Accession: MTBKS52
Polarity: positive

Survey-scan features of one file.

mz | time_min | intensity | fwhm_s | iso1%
219.028 | 1.04 | 2.0e1 | 4 | -
325.117 | 1.04 | 1.8e1 | 5 | -
147.084 | 1.05 | 4.6e1 | 5 | -
843.162 | 1.06 | 3.1e1 | 4 | -
463.059 | 1.06 | 3.0e1 | 3 | -
738.169 | 1.06 | 2.7e1 | 4 | -
805.181 | 1.06 | 2.5e1 | 8 | -
367.112 | 1.06 | 2.0e1 | 3 | -
723.209 | 1.07 | 4.4e1 | 3 | -
463.070 | 1.07 | 3.0e1 | 10 | -
494.020 | 1.07 | 1.6e1 | 6 | -
490.178 | 1.07 | 4.2e1 | 5 | -
157.017 | 1.07 | 3.1e1 | 8 | -
557.129 | 1.08 | 3.2e1 | 7 | -
595.096 | 1.08 | 2.8e1 | 4 | -
134.049 | 1.09 | 3.6e1 | 18 | -
127.046 | 1.09 | 2.8e1 | 6 | -
145.050 | 1.09 | 1.5e1 | 10 | -
105.114 | 1.10 | 1.5e1 | 5 | -
129.022 | 1.12 | 4.9e1 | 11 | -
139.007 | 1.12 | 3.3e1 | 7 | -
495.020 | 1.12 | 1.8e1 | 6 | -
589.075 | 1.12 | 2.8e1 | 4 | -
407.030 | 1.12 | 1.6e1 | 6 | -
543.134 | 1.13 | 2.5e1 | 3 | -
588.072 | 1.13 | 2.5e1 | 6 | -
175.029 | 1.13 | 1.8e1 | 5 | -
426.021 | 1.13 | 1.6e1 | 5 | -
150.062 | 1.16 | 2.0e1 | 5 | -
138.059 | 1.17 | 2.1e1 | 6 | -
517.018 | 1.18 | 3.6e1 | 6 | -
476.161 | 1.18 | 1.3e1 | 5 | -
203.058 | 1.19 | 1.2e1 | 6 | -
264.034 | 1.20 | 2.2e1 | 5 | -
408.021 | 1.21 | 1.3e1 | 8 | -
128.037 | 1.22 | 1.4e1 | 5 | -
304.157 | 1.22 | 1.2e1 | 5 | -
229.032 | 1.22 | 1.2e1 | 5 | -
363.009 | 1.23 | 4.4e1 | 5 | -
213.023 | 1.23 | 1.1e1 | 4 | -
